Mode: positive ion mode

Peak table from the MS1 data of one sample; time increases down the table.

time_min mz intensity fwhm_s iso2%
4.01 479.965 1.6e1 4 -
4.01 728.039 1.2e1 4 -
4.02 433.989 1.8e1 5 -
4.02 112.013 1.6e1 4 -
4.03 111.983 1.4e1 10 -
4.03 182.973 9.1e0 3 -
4.03 126.954 8.4e0 4 -
4.03 114.966 8.1e0 4 -
4.03 442.125 3.9e1 3 -
4.03 141.959 3.3e1 13 -
4.03 272.109 2.8e1 4 -
4.03 309.048 1.3e1 3 -
4.04 652.803 6.3e1 3 -
4.05 154.977 1.0e1 7 -
4.06 432.283 4.5e1 3 -
4.06 433.107 3.6e1 3 -
4.06 452.216 3.3e1 4 -
4.08 957.128 4.4e1 3 -
4.08 925.186 2.7e1 4 -
4.08 451.117 2.7e1 3 -
4.09 434.016 6.4e1 5 -
4.09 293.062 2.3e1 4 -
4.09 112.958 1.1e1 4 -
4.10 787.222 6.6e1 3 -
4.10 111.017 2.6e1 6 -
4.10 481.970 2.5e1 3 -
4.10 145.929 9.5e0 3 -
4.11 141.960 3.9e1 3 -
4.11 157.998 1.4e1 3 -
4.11 169.968 1.0e1 8 -
4.12 595.151 3.1e1 3 -
4.12 465.098 1.9e1 4 -
4.13 431.091 6.6e1 2 -
4.14 581.141 2.1e1 6 -
4.14 114.966 1.0e1 4 -
4.14 177.051 8.1e0 4 -
4.15 159.102 2.3e1 6 -
4.15 141.053 1.2e1 5 -
4.15 100.506 9.1e0 4 -
4.16 619.069 6.2e1 4 -
4.16 1693.452 4.2e1 3 -
4.16 1152.291 3.0e1 4 -
4.16 603.098 2.7e1 4 -
4.16 618.565 1.8e1 4 -
4.17 592.105 6.8e1 4 -
4.17 664.064 5.9e1 4 -
4.17 588.128 4.1e1 4 -
4.17 1694.423 3.9e1 3 -
4.19 330.548 3.3e1 3 -
4.19 181.047 5.1e1 3 -
4.20 141.959 3.4e1 7 -
4.20 110.017 9.1e0 10 -
4.21 611.155 5.0e1 7 -
4.22 112.954 1.4e1 4 -
4.22 112.011 1.3e1 7 -
4.23 114.966 1.0e1 4 -
4.24 757.205 3.2e1 5 -
4.24 115.966 1.1e1 5 -
4.25 787.220 1.0e1 4 -
4.25 113.960 4.0e1 4 -
4.26 237.187 6.1e1 2 -
4.27 145.926 1.2e1 7 -
4.28 529.045 4.0e1 4 -
4.29 1212.276 5.7e1 3 -
4.29 1783.455 5.4e1 3 -
4.29 449.098 3.5e1 4 -
4.29 1246.260 3.0e1 4 -
4.30 1837.364 5.1e1 3 -
4.30 594.288 2.2e1 5 -
4.30 1227.260 2.2e1 3 -
4.30 1240.213 1.4e1 3 -
4.31 552.311 4.6e1 3 -
4.33 540.170 1.3e1 3 -
4.33 156.973 1.0e1 5 -
4.34 566.157 1.9e1 3 -
4.35 128.950 4.7e1 17 -
4.35 186.956 3.7e1 9 -
4.36 130.966 4.6e1 52 -
4.36 112.014 1.1e1 13 -
4.39 755.170 4.1e1 5 -
4.39 406.056 3.5e1 2 -
4.40 197.080 4.1e1 2 -
4.40 147.042 1.9e1 2 -
4.40 795.144 1.6e1 3 -
4.41 771.205 5.6e1 4 -
4.41 772.185 2.0e1 3 -
4.42 819.184 6.7e1 3 -
4.42 791.199 4.0e1 4 -
4.42 1465.305 3.9e1 3 -
4.42 177.046 1.0e1 4 -
4.43 464.119 5.6e1 3 -
4.43 219.101 5.0e1 3 -
4.43 841.114 4.9e1 3 -
4.43 648.148 4.3e1 4 -
4.43 801.176 4.2e1 3 -
4.43 340.039 2.7e1 3 -
4.43 1249.321 2.7e1 4 -
4.43 657.165 2.3e1 4 -
4.44 624.146 4.6e1 3 -
4.45 579.163 6.4e1 5 -
4.46 171.994 1.1e1 3 -
4.47 577.154 2.6e1 10 -
4.47 130.965 4.4e1 6 -
4.47 111.982 1.6e1 7 -
4.47 114.972 1.4e1 3 -
4.47 157.996 1.2e1 4 -
4.47 536.211 9.6e0 4 -
4.48 605.241 1.3e1 4 -
4.49 611.148 5.0e1 5 -
4.50 736.739 2.5e1 4 -
4.50 542.216 1.1e1 3 -
4.51 802.221 2.6e1 3 -
4.52 483.232 6.3e1 5 -
4.52 111.017 3.4e1 25 -
4.53 514.896 1.1e1 4 -
4.53 721.101 8.1e0 3 -
4.54 682.123 4.6e1 4 -
4.55 580.186 1.8e1 5 -
4.56 110.015 9.1e0 7 -
4.58 100.505 9.1e0 6 -
4.58 115.964 1.4e1 4 -
4.59 577.145 2.8e1 3 -
4.59 480.209 1.6e1 4 -
4.60 788.209 3.7e1 4 -
4.61 128.953 4.5e1 5 -
4.61 186.954 3.6e1 9 -
4.61 626.170 2.4e1 3 -
4.62 158.001 1.7e1 8 -
4.63 114.968 1.4e1 10 -
4.63 340.079 3.1e1 4 -
4.63 363.145 2.6e1 4 -
4.63 378.097 1.6e1 3 -
4.64 625.159 4.3e1 4 -
4.64 141.960 2.9e1 4 -
4.64 481.225 1.5e1 2 -
4.64 251.095 1.0e1 4 -
4.67 670.172 4.1e1 4 -
4.68 626.175 1.4e1 5 -
4.68 303.048 4.7e1 3 -
4.68 165.055 3.5e1 4 -
4.72 112.960 2.0e1 4 -
4.72 182.966 1.2e1 6 -
4.73 485.097 1.3e1 4 -
4.73 143.963 8.7e0 6 -
4.74 145.930 1.6e1 7 -
4.74 831.247 1.8e1 4 -
4.74 114.970 1.2e1 5 -
4.74 433.113 9.1e0 3 -
4.75 595.156 5.2e1 6 -
4.75 153.012 8.1e0 3 -
4.77 128.949 4.8e1 8 -
4.77 478.096 1.1e1 4 -
4.78 117.937 9.1e0 9 -
4.79 625.167 2.8e1 6 -
4.79 787.203 2.5e1 4 -
4.79 130.965 5.1e1 19 -
4.80 100.507 1.0e1 6 -
4.81 186.958 3.5e1 7 -
4.81 169.978 1.3e1 7 -
4.81 110.015 1.2e1 9 -
4.81 114.966 1.1e1 4 -
4.82 207.065 5.5e1 3 -
4.82 577.142 4.7e1 9 -
4.82 141.960 3.0e1 8 -
4.82 154.987 9.1e0 5 -
4.84 595.164 5.0e1 11 -
4.85 165.053 2.3e1 2 -
4.85 855.135 5.1e1 4 -
4.85 854.131 4.7e1 4 -
4.85 148.050 1.3e1 3 -
4.85 811.156 1.3e1 4 -
4.85 1105.188 8.1e0 2 -
4.86 1564.323 2.8e1 3 -
4.86 678.088 2.5e1 4 -
4.86 840.137 1.7e1 3 -
4.87 1596.337 3.6e1 5 -
4.87 211.131 1.9e1 4 -
4.87 398.048 1.2e1 3 -
4.88 1541.410 6.3e1 3 -
4.88 177.052 6.2e1 6 -
4.88 1594.341 5.1e1 4 -
4.88 797.642 4.5e1 4 -
4.88 1512.417 2.8e1 2 -
4.88 870.125 1.7e1 3 -
4.89 648.074 5.6e1 3 -
4.89 770.204 4.7e1 3 -
4.89 774.866 3.8e1 5 -
4.90 809.136 3.8e1 3 -
4.90 785.167 3.0e1 5 -
4.90 1597.303 2.6e1 4 -
4.90 110.017 1.0e1 4 -
4.92 385.129 6.3e1 3 -
4.92 463.116 2.7e1 5 -
4.92 112.956 1.0e1 4 -
4.93 186.954 3.1e1 4 -
4.94 141.960 3.6e1 5 -
4.94 851.246 2.3e1 4 -
4.95 225.077 1.7e1 5 -
4.96 207.064 4.7e1 3 -
4.96 433.071 1.9e1 3 -
4.96 567.162 5.7e1 4 -
4.97 581.149 2.5e1 2 -
4.97 171.992 1.1e1 2 -
4.97 117.939 9.1e0 4 -
4.98 186.957 4.4e1 9 -
4.98 355.116 3.9e1 3 -
4.98 141.956 3.8e1 4 -
4.99 182.187 5.0e1 4 -
5.00 100.504 1.2e1 4 -
5.01 595.154 4.2e1 7 -
5.01 111.981 1.8e1 6 -
5.01 596.169 1.5e1 4 -
5.01 624.283 1.4e1 5 -
5.03 438.101 5.3e1 4 -
5.03 100.509 1.3e1 10 -
5.04 649.252 1.5e1 4 -
5.04 570.322 8.3e0 4 -
5.05 156.968 2.4e1 3 -
5.06 655.185 3.9e1 3 -
5.06 701.162 1.7e1 4 -
5.07 159.966 1.0e1 4 -
5.08 141.959 3.5e1 8 -
5.08 331.086 2.2e1 3 -
5.08 112.961 1.5e1 3 -
5.09 509.121 4.5e1 4 -
5.10 130.966 5.8e1 24 -
5.10 114.971 1.5e1 14 -
5.12 401.155 1.2e1 3 -
5.12 163.061 1.3e1 2 -
5.12 745.187 1.0e1 2 -
5.12 139.020 9.1e0 2 -
5.13 177.052 1.4e1 3 -
5.13 764.185 1.2e1 5 -
5.14 112.015 2.6e1 16 -
5.15 184.981 8.1e0 6 -
5.16 169.973 1.2e1 9 -
5.17 594.268 2.4e1 6 -
5.18 639.180 4.1e1 6 -
5.18 111.978 1.6e1 3 -
5.19 799.178 5.8e1 5 -
5.19 115.965 1.7e1 4 -
5.19 588.309 1.1e1 4 -
5.20 186.957 4.7e1 7 -
5.21 655.182 1.8e1 5 -
5.21 520.203 1.8e1 4 -
5.22 158.000 1.9e1 7 -
5.22 110.015 1.6e1 12 -
5.22 509.124 1.4e1 5 -
5.23 209.156 4.5e1 4 -
5.23 114.967 1.0e1 6 -
5.23 209.151 5.6e1 4 -
5.23 452.012 1.1e1 4 -
5.26 401.166 2.1e1 5 -
5.26 433.119 1.3e1 3 -
5.26 123.042 1.1e1 4 -
5.27 875.204 1.4e1 3 -
5.27 713.242 1.1e1 4 -
5.28 115.961 1.5e1 5 -
5.29 112.956 1.8e1 4 -
5.29 898.143 1.2e1 4 -
5.30 525.123 4.3e1 5 -
5.30 495.458 3.2e1 4 -
5.30 469.043 1.7e1 3 -
5.31 590.075 3.2e1 5 -
5.31 757.177 2.8e1 4 -
5.31 330.069 1.9e1 3 -
5.32 955.242 5.8e1 3 -
5.32 830.187 4.3e1 4 -
5.33 633.080 3.1e1 3 -
5.34 507.109 5.4e1 4 -
5.34 787.242 8.1e0 3 -
5.35 351.065 9.1e0 4 -
5.37 141.960 4.8e1 3 -
5.37 191.142 4.7e1 3 -
5.37 859.187 1.5e1 3 -
5.41 185.116 2.8e1 4 -
5.41 112.955 1.7e1 7 -
5.41 145.926 1.4e1 5 -
5.41 801.216 1.0e1 4 -
5.44 520.213 1.8e1 4 -
5.44 115.961 1.7e1 11 -
5.46 110.018 1.9e1 9 -
5.47 112.014 2.1e1 14 -
5.48 141.958 4.1e1 8 -
5.48 169.977 2.0e1 8 -
5.48 143.954 1.1e1 10 -
5.49 720.217 2.4e1 4 -
5.50 491.113 1.8e1 5 -
5.50 100.508 1.4e1 10 -
5.51 114.971 1.4e1 4 -
5.51 171.990 1.2e1 14 -
5.51 128.952 6.2e1 46 -
5.51 771.195 3.6e1 8 -
5.52 515.112 2.4e1 4 -
5.53 746.183 3.8e1 4 -
5.53 157.997 1.6e1 7 -
5.55 745.201 5.6e1 5 -
5.55 692.240 1.4e1 5 -
5.56 130.965 6.6e1 23 -
5.56 715.177 2.5e1 6 -
5.56 491.120 2.0e1 4 -
5.57 110.013 1.7e1 4 -
5.58 835.282 2.4e1 3 -
5.58 317.247 1.9e1 4 -
5.58 149.950 8.8e0 10 -
5.59 236.943 8.1e0 4 -
5.61 112.015 2.4e1 15 -
5.62 130.005 1.0e1 6 -
5.63 741.207 2.4e1 3 -
5.63 145.925 1.5e1 3 -
5.64 829.193 1.3e1 4 -
5.65 130.968 5.4e1 4 -
5.66 112.961 1.2e1 6 -
5.67 563.289 2.0e1 3 -
5.67 803.234 3.9e1 5 -
5.67 159.962 1.9e1 3 -
5.68 111.983 2.4e1 4 -
5.68 208.944 9.1e0 5 -
5.69 111.017 5.5e1 52 -
5.69 766.244 1.0e1 5 -
5.70 112.956 1.8e1 5 -
5.71 589.142 1.0e1 3 -
5.72 117.939 9.1e0 3 -
5.72 141.957 3.9e1 6 -
5.72 711.188 2.4e1 6 -
5.72 773.239 2.4e1 3 -
5.72 102.013 1.1e1 6 -
5.73 671.186 1.2e1 4 -
5.73 149.955 1.2e1 5 -
5.74 114.965 1.0e1 3 -
5.76 115.966 1.7e1 10 -
5.76 916.448 9.1e0 4 -
5.78 412.034 2.4e1 5 -
5.78 413.041 1.5e1 5 -
5.80 111.982 2.3e1 4 -
5.80 145.928 2.1e1 7 -
5.80 157.999 1.4e1 5 -
5.81 117.942 1.3e1 2 -
5.82 579.135 6.1e1 5 -
5.82 331.201 1.1e1 4 -
5.83 111.019 5.0e1 4 -
5.86 111.978 1.7e1 7 -
5.87 141.957 6.0e1 9 -
5.88 112.959 1.4e1 6 -
5.88 184.972 8.1e0 4 -
5.89 130.964 5.1e1 5 -
5.90 139.037 4.5e1 4 -
5.90 329.983 2.8e1 2 -
5.91 237.954 5.8e1 4 -
5.91 250.979 1.2e1 3 -
5.91 171.146 1.1e1 4 -
5.91 401.138 1.1e1 5 -
5.92 112.013 2.8e1 11 -
5.92 171.994 1.1e1 7 -
5.93 515.232 1.9e1 4 -
5.94 497.240 1.4e1 3 -
5.94 115.965 1.6e1 8 -
5.95 158.000 1.6e1 5 -
5.96 159.963 1.6e1 5 -
5.97 156.968 1.3e1 7 -
5.98 110.019 2.0e1 8 -
5.99 128.951 6.2e1 24 -
5.99 145.934 2.0e1 5 -
5.99 143.955 1.1e1 4 -
6.00 110.015 2.2e1 8 -
6.00 169.978 1.3e1 6 -
6.00 114.972 1.2e1 5 -
6.01 367.093 9.1e0 5 -
6.02 117.936 1.1e1 4 -
6.03 159.967 1.9e1 4 -
6.04 112.014 2.1e1 8 -
6.05 149.951 1.0e1 5 -
6.05 258.875 9.1e0 4 -
6.05 100.508 1.9e1 18 -
6.05 112.959 1.6e1 4 -
6.05 631.162 1.6e1 4 -
6.06 469.102 3.1e1 5 -
6.07 111.984 2.8e1 9 -
6.09 775.197 1.6e1 2 -
6.09 139.991 1.3e1 4 -
6.09 641.189 8.1e0 5 -
6.10 157.996 1.8e1 6 -
6.11 141.960 4.6e1 15 -
6.11 111.518 1.0e1 6 -
6.11 527.148 1.3e1 4 -
6.11 115.963 1.2e1 2 -
6.13 671.184 2.7e1 5 -
6.14 690.198 3.9e1 6 -
6.16 145.931 1.9e1 8 -
6.21 110.016 2.0e1 18 -
6.22 171.996 1.5e1 3 -
6.22 114.968 1.4e1 8 -
6.24 478.144 1.3e1 5 -
6.25 156.965 1.5e1 10 -
6.25 659.186 9.1e0 4 -
6.26 112.013 2.9e1 8 -
6.26 111.515 9.6e0 8 -
6.27 117.932 1.1e1 10 -
6.27 117.964 1.0e1 3 -
6.27 100.007 8.6e0 2 -
